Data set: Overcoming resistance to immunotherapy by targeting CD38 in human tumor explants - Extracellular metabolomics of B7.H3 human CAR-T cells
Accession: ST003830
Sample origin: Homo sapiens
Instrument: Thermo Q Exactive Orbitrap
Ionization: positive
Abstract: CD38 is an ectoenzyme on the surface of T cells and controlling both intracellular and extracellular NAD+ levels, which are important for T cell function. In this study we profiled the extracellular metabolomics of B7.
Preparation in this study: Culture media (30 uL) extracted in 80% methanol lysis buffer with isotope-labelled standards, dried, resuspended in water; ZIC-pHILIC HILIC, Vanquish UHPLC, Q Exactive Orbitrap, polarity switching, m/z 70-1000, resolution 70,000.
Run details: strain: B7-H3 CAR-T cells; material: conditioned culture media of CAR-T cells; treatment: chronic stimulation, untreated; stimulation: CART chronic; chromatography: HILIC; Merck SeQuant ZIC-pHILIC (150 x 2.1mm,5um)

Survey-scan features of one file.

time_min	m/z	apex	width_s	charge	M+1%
6.09	303.228	3.2e5	15	-	-
6.11	140.068	1.2e6	18	-	-
6.11	118.101	3.9e5	8	-	-
6.11	201.168	2.6e5	24	-	-
6.13	132.120	3.7e5	5	-	-
6.15	248.149	9.2e5	16	-	-
6.15	123.041	4.5e5	20	-	-
6.15	142.123	4.5e5	60	-	-
6.15	185.165	3.8e5	26	-	-
6.17	90.066	8.3e5	14	-	-
6.19	188.060	7.6e5	20	-	-
6.19	276.108	5.8e5	15	-	-
6.19	115.123	2.7e5	8	-	-
6.21	188.078	7.4e5	22	-	-
6.21	337.162	4.4e5	9	-	-
6.21	188.139	2.6e5	21	-	-
6.21	226.181	2.3e5	6	-	-
6.23	150.052	2.0e6	9	-	-
6.23	133.026	4.8e5	10	-	-
6.23	145.084	4.7e5	22	-	-
6.23	171.028	4.1e5	13	-	-
6.23	217.104	2.7e5	15	-	-
6.23	74.024	2.6e5	14	-	-
6.25	150.052	2.0e6	8	-	-
6.27	106.049	1.2e6	7	-	-
6.27	189.068	5.5e5	20	-	-
6.27	171.149	3.5e5	61	-	-
6.27	150.045	3.3e5	21	-	-
6.27	75.026	2.5e5	21	-	-
6.27	162.113	2.5e5	21	-	-
6.28	170.060	1.7e6	18	-	-
6.28	130.065	9.6e5	17	-	-
6.28	117.057	6.7e5	18	-	-
6.28	241.082	6.2e5	21	-	-
6.28	115.021	5.6e5	16	-	-
6.28	425.138	5.6e5	6	-	-
6.28	239.086	3.7e5	24	-	-
6.28	245.066	3.6e5	11	-	-
6.28	155.075	3.0e5	16	-	-
6.28	131.163	2.8e5	14	-	-
6.28	175.087	2.5e5	36	-	-
6.30	132.081	2.8e6	18	1	11
6.30	227.079	1.5e6	16	-	-
6.30	249.061	1.4e6	20	-	-
6.30	153.058	1.1e6	18	-	-
6.30	206.095	9.6e5	15	-	-
6.30	133.027	6.9e5	14	-	-
6.30	160.108	6.1e5	17	-	-
6.30	142.065	5.9e5	15	-	-
6.30	152.065	4.1e5	9	-	-
6.30	150.079	3.8e5	9	-	-
6.30	74.060	2.4e5	46	-	-
6.32	282.120	1.9e6	17	-	-
6.32	409.187	1.2e6	13	1	27
6.32	143.073	9.5e5	17	1	19
6.32	243.053	8.3e5	18	-	-
6.32	150.109	7.4e5	8	-	-
6.32	237.196	4.1e5	24	-	-
6.32	115.054	3.9e5	18	-	-
6.34	208.118	1.5e6	22	1	9
6.34	388.190	5.3e5	22	-	-
6.34	196.097	3.9e5	20	-	-
6.34	218.121	3.4e5	24	-	-
6.34	200.201	3.0e5	67	-	-
6.34	171.063	2.5e5	23	-	-
6.34	313.176	2.4e5	31	-	-
6.36	134.031	8.2e5	20	-	-
6.36	207.104	6.3e5	15	-	-
6.36	160.076	5.0e5	20	-	-
6.36	105.001	4.7e5	14	-	-
6.36	191.085	3.3e5	18	-	-
6.38	87.026	1.9e6	21	-	-
6.38	140.044	6.3e5	17	-	-
6.38	100.051	5.8e5	14	-	-
6.38	119.069	4.9e5	20	-	-
6.38	205.082	4.6e5	16	-	-
6.38	74.024	4.0e5	14	-	-
6.38	157.072	4.0e5	22	-	-
6.38	189.087	3.6e5	16	-	-
6.40	150.067	1.3e6	23	-	-
6.40	221.092	1.1e6	47	-	-
6.40	309.127	6.9e5	5	-	-
6.40	85.029	4.9e5	20	-	-
6.40	107.066	4.6e5	21	-	-
6.40	156.066	3.1e5	23	-	-
6.40	228.036	2.8e5	26	-	-
6.40	338.138	2.3e5	9	-	-
6.42	109.063	2.0e6	23	-	-
6.42	158.068	1.6e6	20	-	-
6.42	152.063	1.6e6	21	-	-
6.42	138.055	1.5e6	18	-	-
6.42	105.037	8.7e5	22	-	-
6.42	194.023	7.1e5	23	-	-
6.42	133.038	6.4e5	15	-	-
6.42	283.123	5.3e5	53	-	-
6.42	150.077	3.7e5	10	-	-
6.42	173.137	2.5e5	23	-	-
6.44	155.069	1.7e6	22	-	-
6.44	150.107	6.4e5	26	-	-
6.44	150.038	4.7e5	12	-	-
6.44	150.070	4.4e5	15	-	-
6.44	95.060	3.0e5	78	-	-
6.46	151.055	1.2e6	22	-	-
6.46	135.038	2.6e5	16	-	-
6.48	150.011	5.0e5	7	-	-
6.48	113.047	3.0e5	6	-	-
6.48	334.093	2.8e5	41	-	-
6.49	238.109	1.1e6	15	-	-
6.49	203.082	6.9e5	38	-	-
6.49	213.124	4.8e5	21	-	-
6.49	172.078	3.4e5	10	-	-
6.49	237.113	3.0e5	10	-	-
6.49	169.134	2.3e5	65	-	-
6.51	178.123	8.8e5	25	-	-
6.51	253.109	8.2e5	10	-	-
6.51	275.091	6.2e5	12	-	-
6.51	270.135	6.1e5	12	-	-
6.51	199.064	4.1e5	14	-	-
6.51	156.077	3.9e5	22	-	-
6.51	252.113	2.4e5	9	-	-
6.53	90.091	2.1e6	10	1	7
6.53	204.087	1.3e6	25	-	-
6.53	374.109	7.4e5	12	-	-
6.53	373.113	3.5e5	12	-	-
6.53	263.124	2.5e5	17	-	-
6.53	342.083	2.3e5	17	-	-
6.55	230.102	5.7e5	22	-	-
6.55	282.049	4.0e5	15	-	-
6.55	374.137	4.0e5	12	-	-
6.55	153.066	2.8e5	24	-	-
6.55	112.054	2.5e5	13	-	-
6.57	104.071	2.7e6	30	-	-
6.57	113.054	1.7e6	15	-	-
6.57	114.092	1.2e6	99	-	-
6.57	334.178	2.6e5	13	-	-
6.57	250.051	2.5e5	45	-	-
6.57	245.090	2.4e5	14	-	-
6.61	186.076	6.5e5	21	-	-
6.61	90.055	6.3e5	37	-	-
6.61	222.097	6.0e5	28	-	-
6.61	348.067	6.0e5	16	-	-
6.61	171.121	5.1e5	15	-	-
6.61	168.139	4.6e5	56	-	-
6.61	113.048	4.5e5	12	-	-
6.61	130.061	2.8e5	15	-	-
6.61	167.082	2.8e5	66	-	-
6.63	239.139	2.1e6	53	1	15
6.63	269.124	6.3e5	25	-	-
6.63	159.077	4.0e5	17	-	-
6.63	178.108	3.9e5	16	-	-
6.63	113.107	3.3e5	16	-	-
6.63	232.082	2.6e5	23	-	-
6.63	302.152	2.6e5	14	-	-
6.65	193.134	2.6e5	51	-	-
6.65	224.113	2.5e5	19	-	-
6.67	279.159	2.9e5	56	-	-
6.67	205.132	2.6e5	17	-	-
6.67	308.108	2.3e5	14	-	-
6.71	234.077	1.4e6	41	-	-
6.71	160.097	6.9e5	19	-	-
6.71	276.090	6.3e5	26	-	-
6.73	228.196	9.5e5	60	-	-
6.73	177.087	7.9e5	14	-	-
6.73	109.101	3.7e5	37	-	-
6.73	286.105	3.2e5	15	-	-
6.73	160.061	2.3e5	39	-	-
6.75	222.088	2.9e5	36	-	-
6.77	172.133	2.3e6	53	-	-
6.77	154.086	4.2e5	27	-	-
6.77	155.107	3.5e5	43	-	-
6.77	102.091	3.2e5	14	-	-
6.77	111.055	2.7e5	70	-	-
6.78	205.104	7.3e5	13	-	-
6.78	174.039	6.3e5	15	-	-
6.78	145.072	3.1e5	13	-	-
6.78	133.072	3.1e5	12	-	-
6.78	158.093	2.5e5	50	-	-
6.80	134.081	6.4e5	16	-	-
6.80	243.060	4.5e5	13	-	-
6.82	158.081	2.5e6	21	-	-
6.82	158.154	1.7e6	21	1	10
6.82	186.160	1.3e6	39	-	-
6.82	509.219	8.7e5	15	1	27
6.82	203.103	6.8e5	45	-	-
6.82	185.092	5.8e5	33	-	-
6.82	236.055	4.1e5	26	-	-
6.82	146.045	3.6e5	14	-	-
6.82	226.180	2.7e5	43	-	-
6.84	144.982	1.0e6	57	-	-
6.84	237.087	9.3e5	19	1	15
6.84	175.119	8.0e5	41	-	-
6.84	200.053	6.2e5	13	-	-
6.84	267.059	5.1e5	13	-	-
6.84	198.073	2.6e5	15	-	-
6.90	203.139	8.1e5	16	-	-
6.90	199.058	4.9e5	20	-	-
6.90	267.145	4.0e5	14	-	-
6.90	300.645	2.8e5	27	2	23
6.92	168.077	1.4e6	14	1	7
6.92	156.077	1.1e6	27	-	-
